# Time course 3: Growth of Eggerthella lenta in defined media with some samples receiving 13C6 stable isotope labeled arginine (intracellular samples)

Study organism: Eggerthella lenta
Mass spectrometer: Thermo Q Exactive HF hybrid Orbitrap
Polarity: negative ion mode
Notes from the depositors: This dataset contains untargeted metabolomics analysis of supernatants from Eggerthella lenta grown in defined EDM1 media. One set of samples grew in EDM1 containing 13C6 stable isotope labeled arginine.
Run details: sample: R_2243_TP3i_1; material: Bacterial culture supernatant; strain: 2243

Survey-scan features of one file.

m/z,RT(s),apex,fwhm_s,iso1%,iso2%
231.092,497,1.7e4,9,-,-
212.021,497,1.6e4,5,-,-
257.857,497,1.6e4,5,-,-
265.982,497,1.6e4,5,-,-
223.909,497,7.2e4,19,-,-
274.891,497,2.0e4,10,-,-
234.872,497,1.9e4,14,-,-
353.951,497,1.8e4,7,-,-
256.847,497,1.7e4,17,-,-
192.911,497,1.7e4,19,-,-
237.871,497,1.7e4,17,-,-
275.880,497,1.3e4,17,-,-
144.893,498,2.0e4,4,-,-
390.001,498,1.5e4,6,-,-
105.019,499,1.1e5,4,-,-
273.891,499,8.5e4,17,-,-
219.955,499,8.4e4,4,-,-
156.947,499,4.4e4,4,-,-
316.909,499,3.6e4,18,-,-
260.958,499,3.0e4,2,-,-
238.870,499,2.3e4,13,-,-
189.997,499,2.1e4,10,-,-
173.950,499,1.6e4,3,-,-
215.115,499,1.6e4,3,-,-
239.872,499,1.4e4,15,-,-
160.936,500,6.3e4,20,-,-
231.995,500,4.7e4,10,-,-
195.906,500,4.6e4,18,-,-
241.081,500,3.9e4,3,-,-
258.071,500,3.1e4,3,-,-
174.956,500,3.0e4,16,-,-
148.970,500,2.5e4,18,-,-
239.903,500,1.7e4,16,-,-
131.083,500,1.6e4,4,-,-
196.903,500,1.5e4,11,-,-
101.981,500,1.5e4,10,-,-
89.025,501,1.6e5,6,-,-
245.115,501,4.8e4,4,-,-
240.871,501,2.5e4,17,-,-
142.982,501,1.4e4,15,-,-
177.903,502,9.2e4,17,-,-
136.892,502,7.7e4,20,-,-
197.963,502,6.0e4,16,-,-
148.919,502,1.4e4,18,-,-
387.115,502,2.4e4,4,-,-
404.105,502,2.0e4,3,-,-
349.868,502,1.7e4,15,-,-
115.926,503,1.9e4,15,-,-
367.907,503,1.8e4,16,-,-
386.842,503,1.5e4,13,-,-
117.042,503,1.4e4,20,-,-
147.963,503,1.3e4,16,-,-
135.895,504,3.0e4,17,-,-
178.903,504,2.2e4,15,-,-
294.831,504,2.1e4,17,-,-
267.848,504,2.1e4,8,-,-
147.000,504,1.9e4,14,-,-
98.949,504,1.8e4,29,-,-
264.882,504,1.5e4,13,-,-
325.017,505,5.1e4,4,-,-
153.869,505,3.2e4,8,-,-
199.851,505,2.6e4,16,-,-
159.939,505,1.8e4,20,-,-
213.880,505,2.2e5,16,-,-
339.081,505,1.1e5,3,-,-
215.877,505,7.6e4,16,-,-
255.822,505,6.6e4,7,-,-
257.819,505,6.5e4,7,-,-
184.976,505,3.6e4,3,-,-
315.834,505,3.6e4,8,-,-
417.025,505,3.6e4,3,-,-
439.007,505,2.5e4,4,-,-
170.833,505,2.4e4,8,-,-
317.831,505,2.3e4,9,-,-
259.816,505,2.0e4,7,-,-
155.866,505,2.0e4,10,-,-
407.069,505,1.7e4,3,-,-
408.824,505,1.4e4,13,-,-
325.863,506,1.8e4,14,-,-
163.897,507,1.0e5,19,-,-
258.916,507,6.5e4,12,-,-
192.929,507,5.6e4,18,-,-
214.880,507,4.7e4,12,-,-
102.957,507,4.5e4,14,-,-
180.973,507,4.4e4,15,-,-
187.861,507,3.9e4,10,-,-
161.914,507,3.6e4,16,-,-
184.916,507,3.5e4,16,-,-
165.894,507,3.4e4,18,-,-
192.900,507,3.2e4,12,-,-
229.901,507,3.2e4,12,-,-
335.891,507,3.0e4,16,-,-
189.858,507,2.8e4,10,-,-
285.909,507,2.5e4,13,-,-
224.909,507,2.1e4,11,-,-
215.869,507,2.1e4,8,-,-
144.892,507,1.9e4,14,-,-
225.898,507,1.6e4,18,-,-
275.906,507,1.4e4,12,-,-
172.868,507,1.4e4,8,-,-
132.868,508,7.8e4,16,-,-
119.947,508,7.1e4,16,-,-
326.904,508,5.1e4,13,-,-
164.957,508,4.6e4,18,-,-
248.961,508,4.0e4,14,-,-
180.900,508,3.8e4,12,-,-
207.919,508,3.7e4,12,-,-
394.891,508,2.9e4,10,-,-
162.839,508,2.8e4,10,-,-
136.863,508,2.7e4,10,-,-
146.933,508,2.3e4,8,-,-
219.846,508,1.9e4,9,-,-
90.934,508,1.9e4,19,-,-
328.904,508,1.6e4,9,-,-
197.890,508,1.6e4,10,-,-
136.910,508,1.5e4,10,-,-
167.837,508,1.5e4,4,-,-
129.976,508,1.8e5,14,-,-
265.851,508,2.7e4,10,-,-
316.948,508,1.9e4,12,-,-
170.871,508,1.7e4,11,-,-
104.954,508,1.4e4,13,-,-
134.865,509,6.2e4,13,-,-
232.026,509,4.4e4,3,-,-
160.842,509,3.3e4,12,-,-
196.895,509,3.0e4,15,-,-
121.944,509,2.7e4,14,-,-
194.924,509,2.3e4,17,-,-
168.836,509,2.0e4,9,-,-
260.917,509,1.7e4,10,-,-
216.877,509,1.7e4,15,-,-
221.843,509,1.6e4,9,-,-
89.005,509,1.6e4,20,-,-
172.830,509,1.5e4,9,-,-
146.973,509,1.4e4,3,-,-
189.932,509,1.3e4,28,-,-
164.039,510,1.3e5,4,-,-
132.900,510,1.4e4,8,-,-
358.980,511,3.1e4,4,-,-
119.908,511,3.0e4,20,-,-
90.987,511,2.8e4,4,-,-
349.024,511,2.4e4,4,-,-
96.970,511,1.5e5,10,-,-
244.987,511,1.4e5,4,-,-
101.934,511,1.3e5,9,-,-
265.021,511,8.4e4,4,-,-
284.980,511,6.2e4,4,-,-
216.110,511,5.6e4,4,-,-
243.039,511,5.5e4,4,-,-
290.992,511,5.2e4,4,-,-
231.918,511,4.7e4,14,-,-
173.104,511,4.3e4,4,-,-
459.044,511,3.1e4,4,-,-
371.072,511,2.3e4,3,-,-
298.027,511,2.3e4,5,-,-
91.000,511,2.2e4,15,-,-
246.987,511,1.9e4,4,-,-
231.914,511,1.8e4,13,-,-
433.072,511,1.7e4,3,-,-
187.990,511,1.5e4,17,-,-
130.937,511,1.5e4,12,-,-
333.009,511,1.4e4,5,-,-
101.072,511,1.4e4,4,-,-
112.040,511,1.3e4,7,-,-
127.051,512,2.0e5,4,-,-
291.131,512,1.4e5,3,-,-
233.936,512,1.3e5,15,-,-
227.985,512,1.2e5,4,-,-
381.101,512,1.0e5,3,-,-
391.056,512,9.6e4,3,-,-
281.037,512,9.3e4,4,-,-
285.990,512,8.8e4,3,-,-
200.997,512,8.8e4,4,-,-
203.021,512,8.1e4,4,-,-
182.987,512,7.8e4,4,-,-
208.058,512,6.2e4,4,-,-
146.059,512,5.6e4,3,-,-
381.027,512,4.7e4,3,-,-
491.120,512,3.9e4,3,-,-
181.039,512,3.4e4,3,-,-
263.961,512,2.6e4,4,-,-
268.964,512,2.3e4,3,-,-
205.018,512,2.3e4,4,-,-
393.057,512,2.2e4,3,-,-
147.927,512,2.2e4,5,-,-
323.972,512,2.2e4,3,-,-
125.036,512,2.2e4,8,-,-
449.088,512,2.2e4,3,-,-
436.054,512,1.7e4,3,-,-
185.947,514,7.1e4,10,-,-
340.074,514,5.7e4,2,-,-
350.029,514,5.4e4,3,-,-
233.930,515,2.0e5,16,7,-
188.942,515,1.2e5,16,-,-
105.019,515,1.1e5,6,-,-
167.980,515,1.0e5,5,-,-
141.960,515,1.0e5,3,-,-
186.934,515,8.4e4,10,-,-
408.060,515,5.0e4,4,-,-
246.962,515,4.2e4,4,-,-
